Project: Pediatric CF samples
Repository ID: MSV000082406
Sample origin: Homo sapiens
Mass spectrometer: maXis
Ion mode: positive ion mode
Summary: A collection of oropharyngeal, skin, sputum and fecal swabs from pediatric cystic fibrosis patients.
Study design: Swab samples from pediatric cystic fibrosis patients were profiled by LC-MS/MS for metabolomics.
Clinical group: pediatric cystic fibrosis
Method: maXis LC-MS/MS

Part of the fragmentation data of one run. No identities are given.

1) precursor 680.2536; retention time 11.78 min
677.5131 26
676.5118 24
395.2493 20
367.1430 50
366.1391 189
365.1332 999
338.1035 64
337.1036 367
284.2651 32
283.2612 62

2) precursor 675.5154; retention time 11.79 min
675.5175 334
673.5010 176
672.5063 44
563.3995 47
448.9724 48
389.2252 122
366.1341 75
365.1344 999
361.2320 72
359.2151 66
337.1028 456
307.2680 56
283.2628 409
207.1423 47

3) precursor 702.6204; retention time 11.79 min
700.5356 168
699.5552 143
645.3803 73
426.3449 62
417.2671 73
389.2274 81
366.1374 87
365.1351 348
363.2562 72
361.2355 72
310.2795 208
309.2774 999
233.1319 71
226.9511 212

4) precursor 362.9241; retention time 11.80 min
361.2183 66
361.1748 129
243.0959 122
175.0283 98
164.1022 67
164.0789 243
163.0777 980
158.9664 102
106.0376 83
105.0349 999
90.9822 138

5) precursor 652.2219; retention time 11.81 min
649.7783 22
649.5325 23
649.4325 31
649.1112 82
648.7737 119
648.4391 68
367.2202 39
339.1149 30
338.1068 221
337.1026 999

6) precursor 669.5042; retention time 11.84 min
669.4971 500
667.7792 278
667.4786 154
667.4431 222
667.1062 219
666.7796 160
666.0984 123
386.2324 184
385.2352 999
365.1366 327
325.1928 147
281.1345 227
263.1281 137
235.1330 189

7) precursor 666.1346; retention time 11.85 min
664.5524 500
663.5489 999
621.4192 146
561.3561 112
503.3215 138
447.2925 199
365.1344 337
325.1993 162
291.2139 193
231.1615 125
175.1317 241
157.1210 117
151.1100 173
117.0891 117

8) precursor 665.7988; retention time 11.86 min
663.5534 999
621.4178 180
505.3400 104
447.2873 165
445.2767 260
379.2494 103
365.1330 447
363.2506 110
325.1951 139
311.1789 105
267.1659 125
233.1786 159
215.1632 105
175.1337 454

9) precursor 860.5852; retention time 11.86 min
858.6060 81
857.6847 66
857.6066 88
794.5971 76
793.5895 672
792.5940 999
778.0919 61
680.6076 58
549.4209 52
547.4136 70
327.2596 66
284.2754 54
187.1490 62
158.9618 57

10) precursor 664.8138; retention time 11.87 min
621.4131 502
563.3741 423
504.3276 335
447.2910 371
445.2720 681
389.2537 448
380.2422 335
365.1337 712
363.2475 553
325.1952 498
233.1763 567
215.1485 414
175.1309 999
117.0930 432

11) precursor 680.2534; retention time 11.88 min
677.5307 28
397.2727 44
395.2536 36
367.1407 37
366.1399 260
365.1351 999
338.1052 78
337.1043 368
284.2632 43
283.2623 99
243.0952 29

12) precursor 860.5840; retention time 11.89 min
857.5961 94
795.6245 74
794.5999 95
793.6041 327
792.5947 999
681.6316 80
680.6266 70
680.5912 70
663.6266 105
484.3545 71
425.3865 78
244.1668 72
216.9237 97
180.1066 80

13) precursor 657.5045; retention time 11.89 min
655.5280 315
475.2898 89
380.2479 82
371.2542 559
346.2068 195
345.1995 457
337.1045 91
327.2217 154
310.2795 112
309.2780 999
285.1772 98
233.1746 121
195.1175 96
153.0963 87

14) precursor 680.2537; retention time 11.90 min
676.5219 22
397.2693 27
366.1389 174
365.1343 999
338.1077 142
337.1039 391
283.2614 93
227.2031 28
225.1457 23

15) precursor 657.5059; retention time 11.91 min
655.5283 135
563.3817 137
403.2502 114
373.2332 105
372.2566 140
371.2587 417
345.2064 247
315.1567 78
310.2825 155
309.2805 999
262.1442 71
233.1764 97
227.1373 121
151.1136 167

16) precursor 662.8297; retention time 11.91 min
660.5112 367
621.4152 583
563.3760 381
505.3273 585
503.3118 429
447.2929 549
445.2807 393
291.2175 653
233.1760 999
209.1178 384
175.1339 381
157.1185 401
117.0900 533
115.0753 399

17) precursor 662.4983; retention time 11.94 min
659.5302 336
621.4195 639
563.3735 576
505.3337 625
447.2940 778
389.2529 445
387.2308 306
310.2806 263
309.2837 573
291.2174 371
233.1733 744
175.1333 999
157.1265 384
117.0897 460

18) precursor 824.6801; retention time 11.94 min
824.6856 224
822.6522 82
821.6414 136
667.7787 128
531.4130 74
337.1063 119
299.2550 113
283.2570 73
256.2405 155
255.2304 999
237.1463 83
191.1815 84
177.1103 224
153.0895 98

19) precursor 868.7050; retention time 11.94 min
868.7100 424
866.6489 233
865.7446 155
767.5610 78
451.2960 80
345.2095 75
315.2928 88
276.1759 83
272.2641 81
255.2292 999
216.9238 119
145.0987 78
133.0854 133
117.0957 142

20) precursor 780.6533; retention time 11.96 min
778.5617 246
777.5862 114
777.5523 98
392.2016 95
337.1033 102
297.2831 118
283.2634 87
261.1076 120
259.1684 88
256.2381 89
255.2315 999
181.2105 99
119.0877 89
102.0604 88

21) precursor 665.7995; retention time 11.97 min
663.5525 999
621.4220 488
563.3702 479
505.3373 749
447.2900 864
389.2527 484
365.1328 326
291.2162 335
273.1894 339
244.1620 341
233.1751 611
175.1346 824
117.0907 932
115.0767 336

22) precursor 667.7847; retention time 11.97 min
667.7866 999
621.4160 286
563.3728 213
506.3329 152
505.3354 313
447.2942 214
389.2496 321
365.1288 211
281.1396 222
273.1832 157
233.1736 322
175.1330 239
157.1217 177
117.0906 272

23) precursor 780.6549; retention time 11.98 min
780.6522 196
778.5564 124
777.6109 100
777.5656 105
569.4553 88
553.4019 90
387.3157 92
353.1506 97
283.2595 84
256.2299 110
255.2294 999
233.2254 96
183.2177 80
169.0504 90

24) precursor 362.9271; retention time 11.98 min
279.2426 60
243.1009 173
172.1117 51
164.0775 363
163.1673 61
163.0736 999
161.0207 42
158.9613 55
107.0387 88
105.0325 923
90.9760 172

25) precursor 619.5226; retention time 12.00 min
619.5201 999
617.4717 150
616.4865 55
598.4932 50
395.3565 55
333.2017 253
319.1882 162
306.1694 56
275.1685 70
213.1648 62
157.1023 51
135.0732 62
113.1357 55
81.0725 56

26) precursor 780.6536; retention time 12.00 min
780.6544 287
778.5883 86
777.6127 109
411.3628 65
341.2638 52
337.1100 52
298.2804 52
297.2733 61
283.2579 113
256.2362 126
255.2303 999
226.9483 85
158.9629 88
119.0689 56

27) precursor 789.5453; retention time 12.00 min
789.5445 999
787.6147 200
786.5760 174
785.7061 64
785.6082 118
729.5295 76
720.6153 63
677.4198 76
445.2299 266
437.2432 60
435.2148 62
333.3127 60
297.0904 80
263.1614 64

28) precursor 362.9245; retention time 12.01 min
361.3515 50
318.1564 58
243.0988 101
226.9513 72
164.0761 91
163.0734 489
161.0135 56
158.9631 94
106.0354 144
105.1039 79
105.0796 72
105.0330 999
90.9780 135
87.9758 80

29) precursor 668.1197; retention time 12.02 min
668.1171 999
621.4181 406
563.3685 257
505.3332 246
467.3039 233
447.2925 516
438.2888 262
409.2653 267
389.2483 356
365.1344 302
233.1761 296
186.1241 354
175.1311 255
117.0911 282

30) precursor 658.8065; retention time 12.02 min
563.3878 172
505.3289 346
425.3066 190
389.2456 273
380.7434 185
373.2387 165
367.2654 165
310.2787 518
309.2767 999
291.2092 202
233.1733 802
186.1227 165
175.1344 371
115.0731 173

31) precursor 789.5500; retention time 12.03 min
789.5460 999
787.5898 393
786.6124 363
785.6091 212
717.5257 104
640.4874 88
503.3130 112
447.2328 115
445.2211 154
353.2179 95
337.1040 206
309.2757 101
297.0970 98
209.1581 80

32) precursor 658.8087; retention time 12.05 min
655.4990 196
563.3715 192
541.3833 191
505.3336 334
310.2809 277
309.2778 999
292.2168 208
291.2195 253
251.1855 257
233.1704 570
175.1323 288
157.1207 270
133.0851 192
117.0858 230

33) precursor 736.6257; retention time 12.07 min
736.6192 278
734.6143 169
733.5419 168
481.3249 165
453.2992 243
421.2950 139
411.3725 115
409.2772 130
297.2781 171
283.2608 414
256.2376 164
255.2286 999
177.1132 130
133.1024 155

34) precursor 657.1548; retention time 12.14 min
655.5055 145
654.5300 124
505.3324 145
447.2917 190
425.3079 101
389.2508 129
339.1089 158
337.0980 138
310.2794 267
309.2784 999
233.1728 109
175.1320 229
157.1238 89
117.0912 136

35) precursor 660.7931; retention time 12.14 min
622.4219 196
621.4230 507
563.3726 348
505.3286 450
447.2890 481
389.2488 457
309.2781 973
291.2148 469
233.1756 819
175.1309 999
157.1208 263
117.0901 711
115.0754 263
108.0863 219

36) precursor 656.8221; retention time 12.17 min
654.5478 232
653.5187 253
621.4147 160
563.3845 163
505.3293 227
438.2750 179
338.1089 224
310.2804 152
309.2759 999
283.2585 179
233.1751 380
215.1601 161
175.1325 547
117.0896 217

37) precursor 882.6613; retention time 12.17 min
882.6672 999
880.6509 340
880.3547 118
879.7425 94
570.4625 94
543.4379 147
541.4036 125
339.2796 88
328.1514 101
311.2935 310
275.2071 99
175.0968 100
158.9654 145
133.0874 105

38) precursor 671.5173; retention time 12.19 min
671.5201 187
669.4504 64
669.1215 90
668.7894 258
668.4567 668
668.1190 667
667.7849 999
602.5015 66
388.2469 118
387.2508 266
366.1340 92
309.2798 81
263.1200 79
235.1296 113

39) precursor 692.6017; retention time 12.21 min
690.5081 98
689.5815 70
689.5239 170
689.4886 72
668.4504 96
668.1284 192
667.7861 284
667.4587 162
631.4681 99
365.1428 87
283.2613 98
256.2359 106
255.2300 999
135.1212 70

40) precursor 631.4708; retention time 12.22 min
631.4696 669
629.5549 96
629.5077 206
629.4659 104
628.4503 105
345.2335 132
345.1961 100
319.1866 108
315.1561 155
309.2766 106
308.2660 125
284.2650 376
283.2620 999
233.0762 272

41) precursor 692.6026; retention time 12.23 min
692.6095 125
668.4497 106
668.1043 102
667.7853 228
667.4483 125
661.7766 49
404.2515 67
311.2942 53
283.2619 117
257.2393 49
256.2316 146
255.2306 999
195.1414 61
158.9632 50

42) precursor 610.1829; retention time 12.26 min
607.5242 334
419.9905 228
373.0826 201
357.0666 202
356.0670 334
355.0700 999
303.0219 253
299.0617 456
285.0097 331
283.2621 282
239.0952 583
221.0852 209
167.0531 195
119.0860 189

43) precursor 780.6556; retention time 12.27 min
780.6583 246
778.6252 61
641.4387 75
511.4081 60
485.3923 76
385.2362 91
297.0965 70
283.2622 190
256.2354 131
255.2320 999
175.1097 70
157.1046 59
151.1093 71
117.0899 59

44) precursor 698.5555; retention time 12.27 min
698.5625 999
696.5839 156
696.5258 221
695.5762 177
695.5256 177
632.4648 161
631.4647 312
401.2316 228
387.2450 183
383.2098 112
343.2095 113
255.2321 123
236.1678 105
163.0735 130

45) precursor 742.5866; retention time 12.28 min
742.5872 999
740.6284 312
739.6334 221
739.5689 289
739.2566 149
617.5078 153
413.3798 253
403.2413 199
270.2466 165
235.0975 147
226.9488 160
201.1641 176
167.1046 166
133.1134 150

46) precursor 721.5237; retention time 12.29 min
721.5223 999
719.6001 140
719.5047 88
609.3934 239
497.2679 62
385.1451 58
380.3440 58
365.1354 58
311.2922 92
309.2727 70
299.2628 68
284.2670 65
283.2593 58
169.1288 86

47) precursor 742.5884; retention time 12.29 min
742.5870 999
740.5941 293
739.5936 222
739.5469 246
411.3629 133
398.3932 170
379.2446 132
283.2615 146
226.9457 114
216.9190 124
183.1008 130
167.0690 113
124.0866 145
117.1132 139

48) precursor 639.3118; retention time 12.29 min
637.5339 999
636.5684 86
636.5244 95
635.4674 95
365.1302 210
344.2807 100
337.1016 426
329.2074 129
328.2067 81
327.1924 115
325.1948 496
317.1655 126
213.1115 89
95.0909 99

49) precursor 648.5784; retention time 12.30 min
338.1055 150
337.1028 999
255.2306 106
145.1014 23

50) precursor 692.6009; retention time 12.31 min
690.4826 61
689.4996 79
667.7826 163
667.4467 106
628.4469 63
622.5471 93
383.2191 91
337.0968 72
297.2707 72
283.2592 250
256.2362 151
255.2307 999
218.9189 81
155.1029 65

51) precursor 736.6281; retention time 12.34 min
736.6368 100
734.5855 54
733.6304 67
453.2907 80
435.2868 54
412.3672 49
327.2272 58
299.2640 56
283.2618 65
256.9710 54
255.2312 999
177.1114 95
153.0885 50
99.1155 60

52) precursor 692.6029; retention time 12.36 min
692.5958 68
690.5313 59
667.7883 106
667.4530 83
627.4346 48
383.2648 49
365.1359 68
297.2782 84
284.2683 59
284.1753 49
283.2623 121
256.2350 245
255.2317 999
133.0998 72

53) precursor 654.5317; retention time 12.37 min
654.5350 195
652.5522 32
651.5498 82
651.4818 25
373.2399 29
369.2434 53
343.2255 52
339.1130 63
338.1067 366
337.1049 999
309.2708 35
277.1821 24
233.1742 23
161.1341 39

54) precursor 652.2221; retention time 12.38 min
339.1141 38
338.1060 241
337.1034 999
256.2324 23
255.2289 51

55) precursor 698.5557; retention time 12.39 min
698.5593 999
696.5858 132
695.5788 267
695.5295 261
680.6259 126
631.4673 159
412.2484 201
387.2557 263
361.2433 196
321.2393 130
253.0721 538
209.0770 202
181.0861 108
181.0459 132

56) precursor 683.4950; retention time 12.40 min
681.5276 366
666.6317 460
563.3749 251
505.3331 491
389.2539 273
367.1422 404
366.1404 999
365.1355 945
338.1071 469
337.1044 607
233.1710 420
175.1293 400
117.0898 259
115.0750 374

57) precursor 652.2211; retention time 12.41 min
339.1095 37
338.1078 217
337.1037 999
255.2299 41

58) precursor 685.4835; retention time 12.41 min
683.5577 421
679.4531 416
667.6428 456
666.6328 979
622.4291 418
503.3166 422
447.2878 935
438.2861 580
390.2541 559
389.2533 555
233.1711 999
175.1327 778
157.1225 545
117.0929 540

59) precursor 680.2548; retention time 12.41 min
621.4238 22
563.3754 37
367.1408 65
366.1377 194
365.1340 999
338.1080 98
337.1037 416
175.1331 29
117.0917 27

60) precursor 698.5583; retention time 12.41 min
698.5557 999
695.5759 209
505.3352 99
387.2152 103
383.2284 118
337.0930 140
309.1299 111
291.1623 108
267.1514 139
253.0698 425
235.0702 99
182.0520 124
181.0880 103
181.0524 111

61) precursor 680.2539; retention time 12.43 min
677.4504 29
677.1317 20
395.2561 21
366.1379 210
365.1351 999
338.1060 98
337.1045 473
283.2644 20
233.1736 32
157.1228 26

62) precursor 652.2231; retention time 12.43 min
339.1086 21
338.1068 205
337.1037 999
255.2340 41

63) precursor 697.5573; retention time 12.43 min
697.5564 999
695.5751 258
695.5192 98
632.4678 47
560.5212 53
411.2516 50
385.2339 49
381.1058 58
283.2621 90
256.2325 60
255.2280 64
253.0739 94
235.0579 43
181.0483 86

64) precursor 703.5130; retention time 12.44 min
703.5166 581
702.0094 57
701.5358 162
700.5172 65
403.2567 96
366.1334 63
365.1354 999
336.1938 56
307.2667 59
226.9464 289
181.0467 79
177.1082 70
158.9583 94
115.0715 55

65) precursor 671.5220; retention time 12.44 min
671.5219 671
669.5255 247
668.4521 700
668.1235 490
667.7872 393
650.5714 162
533.3303 155
417.2427 153
388.2599 173
387.2531 999
367.3492 189
310.2816 182
309.2783 198
175.1317 181

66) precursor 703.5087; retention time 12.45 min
703.5109 999
701.5404 201
699.5654 75
522.8608 67
479.2662 77
366.1355 120
365.1346 822
362.9296 73
322.1714 78
283.2598 236
275.2131 67
193.1449 77
181.0555 73
135.0818 81

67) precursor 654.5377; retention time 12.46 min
654.5366 116
652.5594 49
651.5449 67
371.2538 26
345.2005 23
339.1109 87
338.1062 349
337.1031 999
317.1700 71
309.2850 30
283.2621 28
213.1102 23
183.1044 24
151.1095 29

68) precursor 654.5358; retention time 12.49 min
654.5380 197
652.5452 28
651.5621 69
585.4147 20
401.2579 26
371.2537 25
369.2377 44
339.1133 62
338.1063 409
337.1801 34
337.1031 999
327.2009 26
317.1669 50
195.1001 45

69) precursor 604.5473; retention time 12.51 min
559.3293 67
509.5995 63
366.1370 84
365.1329 334
309.2770 67
284.2563 63
283.2605 125
269.1391 74
256.2367 139
255.2290 999
199.1505 68
197.1310 80
151.1081 67
134.1194 75

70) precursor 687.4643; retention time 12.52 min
687.4666 576
685.4344 999
680.4612 119
679.4553 207
621.4213 203
563.3751 202
505.3359 190
448.2909 119
447.2895 299
409.2652 142
389.2546 187
233.1752 209
186.1231 162
175.1327 196

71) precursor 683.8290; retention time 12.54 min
679.4609 622
664.4547 999
663.4523 816
621.4121 567
608.3936 404
607.3866 566
563.3771 428
505.3315 569
447.2883 511
366.1390 449
291.2174 381
233.1732 897
175.1316 811
117.0903 535

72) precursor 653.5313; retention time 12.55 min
653.5319 351
651.5574 43
651.5302 32
339.1111 38
338.1079 252
337.1785 21
337.1030 999

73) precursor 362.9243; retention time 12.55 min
328.1408 50
226.9488 45
164.0755 53
163.0741 384
158.9735 45
106.0350 158
105.0336 999
90.9751 67

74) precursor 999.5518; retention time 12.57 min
686.4435 25
685.4362 101
339.1104 30
338.1049 173
337.1025 999

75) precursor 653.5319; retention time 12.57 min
653.5281 467
651.5530 45
339.1121 35
338.1056 289
337.1040 999
317.1707 25
195.1090 22

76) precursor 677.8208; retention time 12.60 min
664.4559 285
663.4528 999
608.3929 138
607.3884 417
552.3327 42
551.3292 134
366.1371 74
365.1345 319
338.1068 44
337.1056 115

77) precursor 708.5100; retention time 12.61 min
706.5677 97
705.5605 118
687.1375 119
665.4613 107
664.4574 322
663.4569 919
608.3976 290
607.3906 832
552.3297 270
551.3295 750
496.2662 138
495.2621 540
366.1393 210
365.1358 999

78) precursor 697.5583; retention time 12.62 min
697.5612 999
695.5737 217
695.5356 110
680.6522 57
627.4388 59
413.3015 127
411.2883 62
385.2403 102
307.2613 195
285.2708 71
256.2426 86
255.2312 107
199.1259 56
109.0977 85

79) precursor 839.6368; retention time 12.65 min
839.6328 999
837.7122 534
836.7078 285
706.6226 222
555.4326 195
525.3481 277
410.2832 172
380.2673 240
284.2650 197
233.1699 428
215.1466 188
186.1239 188
175.1330 567
157.1133 189

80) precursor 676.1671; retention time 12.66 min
673.5270 46
663.4514 465
621.4151 51
607.3842 229
551.3323 102
505.3305 70
366.1376 121
365.1349 999
338.1073 47
337.1023 641
309.2802 72
291.2155 52
233.1737 86
175.1332 50

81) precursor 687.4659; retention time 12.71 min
687.4643 467
685.4341 999
679.4554 197
621.4195 130
505.3327 193
496.3273 125
467.3083 127
447.2952 205
438.2880 188
409.2659 165
389.2512 210
233.1736 159
215.1442 152
186.1231 195

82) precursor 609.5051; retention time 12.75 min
609.5028 999
607.5252 125
606.6954 37
438.2857 27
337.1021 55
283.2663 44
257.2297 23
255.2301 66
234.1145 28
226.9497 33
144.0878 24
133.0900 23
125.0952 22
107.0865 64

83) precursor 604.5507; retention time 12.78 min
601.4763 55
365.1337 200
291.1903 71
283.2579 131
261.1454 83
261.1080 74
257.2416 81
256.2365 195
255.3037 36
255.2320 999
230.9821 53
213.1670 36
195.1176 49
133.1024 46

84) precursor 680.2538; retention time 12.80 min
621.4133 111
607.3918 127
563.3722 116
551.3261 125
505.3307 116
495.2655 110
447.2917 149
389.2511 130
366.1389 229
365.1341 999
337.1025 395
233.1729 91
175.1321 173
117.0901 156

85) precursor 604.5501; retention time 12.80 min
602.4163 51
601.4234 48
366.1364 124
365.1381 157
318.2140 38
317.2143 69
309.2758 33
283.2640 122
261.1068 41
256.2327 179
255.2306 999
233.0769 45
229.1905 33
192.1688 41

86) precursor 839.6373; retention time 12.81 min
839.6453 999
836.7242 445
836.6456 186
771.5573 133
680.5974 183
505.3348 137
479.9962 132
462.3602 147
430.9080 126
233.1722 149
187.1320 140
186.1226 248
175.1316 239
157.1250 154

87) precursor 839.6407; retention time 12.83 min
839.6402 999
837.7132 300
837.6675 158
836.7223 301
836.6260 149
795.5539 144
679.4469 199
467.2903 169
365.1293 147
312.2935 204
311.2885 238
267.1835 181
233.1754 323
157.1222 255

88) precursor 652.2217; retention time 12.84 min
338.1071 197
337.1035 999
256.2362 21
255.2301 44

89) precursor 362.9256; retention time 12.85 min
361.1991 77
331.1778 67
319.1767 102
254.1050 84
243.0936 303
226.9531 73
164.1082 100
164.0783 492
163.1465 107
163.0766 999
158.9657 202
105.0574 70
105.0336 955
90.9776 205

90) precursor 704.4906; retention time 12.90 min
702.5280 67
701.5498 89
505.3288 52
503.3146 51
447.2927 50
445.2747 70
366.1376 135
365.1339 999
311.2927 80
283.2633 46
233.1734 67
226.9495 54
197.1145 60
115.0774 63

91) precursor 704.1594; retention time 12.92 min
701.5484 61
563.3750 77
503.3137 86
447.2889 76
445.2798 68
366.1448 59
365.1334 999
307.2584 66
291.2127 59
233.1723 100
186.1233 71
175.1325 124
157.1225 82
117.0919 62
